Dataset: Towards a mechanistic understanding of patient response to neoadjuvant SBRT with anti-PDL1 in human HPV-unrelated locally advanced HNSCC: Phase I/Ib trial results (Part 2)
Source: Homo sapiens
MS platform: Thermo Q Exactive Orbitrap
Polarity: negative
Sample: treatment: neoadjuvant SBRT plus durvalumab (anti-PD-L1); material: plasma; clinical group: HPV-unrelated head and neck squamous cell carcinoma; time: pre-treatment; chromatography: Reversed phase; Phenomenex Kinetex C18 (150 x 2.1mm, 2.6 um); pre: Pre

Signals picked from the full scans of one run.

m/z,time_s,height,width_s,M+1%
165.041,41,1.2e5,1,-
204.066,41,1.0e5,1,-
165.055,41,9.8e4,1,-
214.048,41,9.6e4,2,-
168.077,41,9.6e4,1,-
253.093,41,9.1e4,1,-
298.807,41,8.7e4,3,-
100.039,41,8.5e4,3,-
147.065,41,8.0e4,2,-
552.034,41,7.9e4,2,-
500.977,41,7.7e4,5,-
233.077,41,4.9e4,2,-
404.958,41,1.6e5,5,-
702.981,41,1.6e5,5,-
568.964,41,1.5e5,5,-
486.961,41,1.5e5,5,-
100.932,41,1.2e5,2,-
130.943,41,1.1e5,2,-
156.022,41,1.1e5,2,-
87.044,41,9.9e4,3,-
322.955,41,7.1e4,5,-
336.971,41,6.6e4,5,-
404.997,41,5.9e4,2,-
375.015,41,5.5e4,6,-
769.010,41,5.4e4,5,-
664.983,41,5.0e4,4,-
798.999,41,4.6e4,4,-
716.996,42,1.5e5,5,25
418.974,42,1.2e5,5,-
650.967,42,1.1e5,5,-
582.980,42,9.7e4,5,-
457.975,42,7.1e4,5,-
678.935,42,6.8e4,2,-
606.007,42,4.9e4,5,-
458.969,42,4.9e4,4,-
582.918,42,4.2e4,3,-
662.963,42,3.8e4,3,-
591.991,42,3.8e4,3,-
109.985,42,3.2e4,4,-
448.940,42,2.7e4,2,-
